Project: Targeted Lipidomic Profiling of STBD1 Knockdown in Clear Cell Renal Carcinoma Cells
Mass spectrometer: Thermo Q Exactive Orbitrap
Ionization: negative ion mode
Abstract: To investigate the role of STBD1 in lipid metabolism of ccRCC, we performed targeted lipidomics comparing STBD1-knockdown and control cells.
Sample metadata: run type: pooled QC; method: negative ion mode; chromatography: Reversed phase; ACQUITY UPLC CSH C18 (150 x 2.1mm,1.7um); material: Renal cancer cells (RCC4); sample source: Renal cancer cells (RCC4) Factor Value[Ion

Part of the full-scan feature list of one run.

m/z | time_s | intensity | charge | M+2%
853.6718 | 716 | 1.6e5 | - | -
746.5703 | 716 | 1.6e5 | 1 | -
1060.7133 | 716 | 1.4e5 | 1 | -
980.6184 | 716 | 1.4e5 | 1 | 55
1058.6358 | 716 | 1.1e5 | - | -
953.5891 | 716 | 1.1e5 | 1 | -
706.5606 | 716 | 9.1e4 | - | -
880.6711 | 716 | 8.2e4 | - | -
984.6294 | 716 | 7.4e4 | - | -
906.6403 | 716 | 7.4e4 | - | -
939.6480 | 716 | 7.4e4 | - | -
1021.5803 | 716 | 7.1e4 | 1 | 37
474.2867 | 716 | 6.7e4 | - | -
912.6719 | 716 | 6.5e4 | 1 | -
898.6980 | 716 | 6.3e4 | - | -
672.4942 | 716 | 5.9e4 | - | -
905.6842 | 716 | 5.5e4 | - | -
814.5579 | 716 | 4.9e4 | - | -
261.1345 | 716 | 4.9e4 | - | -
204.9401 | 716 | 4.6e4 | - | -
943.5609 | 716 | 4.5e4 | 1 | -
249.1319 | 716 | 4.4e4 | - | -
1090.5690 | 716 | 4.4e4 | - | -
213.0150 | 716 | 4.2e4 | - | -
864.6498 | 716 | 4.1e4 | - | -
431.2597 | 716 | 3.8e4 | - | -
248.8165 | 716 | 3.8e4 | - | -
850.6144 | 716 | 2.5e4 | - | -
255.1967 | 716 | 2.2e4 | - | -
304.9145 | 716 | 1.9e4 | - | -
402.8854 | 716 | 1.9e4 | - | -
589.9018 | 716 | 1.8e4 | - | -
1291.8614 | 717 | 8.0e4 | - | -
527.4475 | 717 | 5.8e4 | - | -
970.5938 | 717 | 4.8e4 | 1 | -
379.2690 | 717 | 2.8e4 | - | -
257.9391 | 717 | 2.5e4 | - | -
879.6696 | 717 | 2.3e4 | - | -
866.5904 | 719 | 1.9e5 | 1 | 20
742.5766 | 719 | 1.3e5 | 1 | -
867.6676 | 719 | 1.1e5 | - | -
934.5778 | 719 | 9.1e4 | 1 | 28
317.9517 | 719 | 3.0e4 | - | -
226.9660 | 719 | 2.9e4 | - | -
1189.7673 | 719 | 2.6e4 | - | -
726.5235 | 721 | 1.8e5 | 1 | -
862.5782 | 721 | 1.7e5 | 1 | 93
724.5258 | 721 | 1.4e5 | 1 | -
848.6169 | 721 | 1.2e5 | 1 | -
1030.7424 | 721 | 1.2e5 | - | -
780.5943 | 721 | 9.9e4 | 1 | -
908.5619 | 721 | 9.4e4 | 1 | -
644.5989 | 721 | 7.8e4 | - | -
927.5763 | 721 | 7.4e4 | - | -
1002.5652 | 721 | 5.9e4 | 1 | -
1383.8728 | 721 | 4.6e4 | - | -
1044.5357 | 721 | 3.8e4 | 1 | -
799.6695 | 721 | 3.7e4 | 1 | -
1070.5519 | 721 | 3.3e4 | - | -
916.6055 | 721 | 3.3e4 | - | -
985.6348 | 721 | 3.0e4 | - | -
222.8780 | 721 | 2.0e4 | - | -
700.6104 | 722 | 9.0e4 | 1 | -
976.5491 | 722 | 6.7e4 | 1 | -
870.6617 | 722 | 5.2e4 | - | -
1338.8715 | 722 | 4.5e4 | - | -
917.6501 | 722 | 3.5e4 | 1 | 54
830.5455 | 722 | 3.4e4 | - | -
856.5632 | 722 | 3.4e4 | 1 | -
692.5801 | 722 | 2.8e4 | - | -
654.6054 | 722 | 2.5e4 | - | -
992.5352 | 722 | 2.4e4 | - | -
810.5640 | 722 | 2.3e4 | - | -
987.6383 | 722 | 1.6e4 | - | -
656.5582 | 724 | 2.0e5 | 1 | -
822.6027 | 724 | 1.5e5 | 1 | -
778.5666 | 724 | 1.5e5 | - | -
995.6645 | 724 | 1.1e5 | 1 | -
880.6902 | 724 | 9.3e4 | - | -
1063.6524 | 724 | 7.5e4 | - | -
698.5102 | 724 | 6.0e4 | - | -
994.6997 | 724 | 3.6e4 | - | -
1095.7445 | 724 | 2.5e4 | 1 | -
1199.6282 | 724 | 2.5e4 | 1 | -
1053.6253 | 724 | 2.1e4 | - | -
1072.7133 | 725 | 8.2e4 | 1 | -
806.6130 | 725 | 6.3e4 | 1 | -
1131.6395 | 725 | 3.8e4 | - | -
1036.7527 | 725 | 3.6e4 | - | -
1140.7004 | 725 | 3.3e4 | - | -
831.5965 | 725 | 2.6e4 | - | -
229.1081 | 725 | 1.4e4 | - | -
825.6217 | 727 | 6.2e4 | - | -
901.6644 | 727 | 6.1e4 | 1 | -
221.8424 | 727 | 3.9e4 | - | -
299.2232 | 727 | 1.5e4 | - | -
947.6601 | 729 | 6.6e4 | 1 | -
888.5945 | 729 | 3.9e4 | - | -
858.6242 | 730 | 4.4e4 | 1 | -
744.5924 | 730 | 4.3e4 | 1 | -
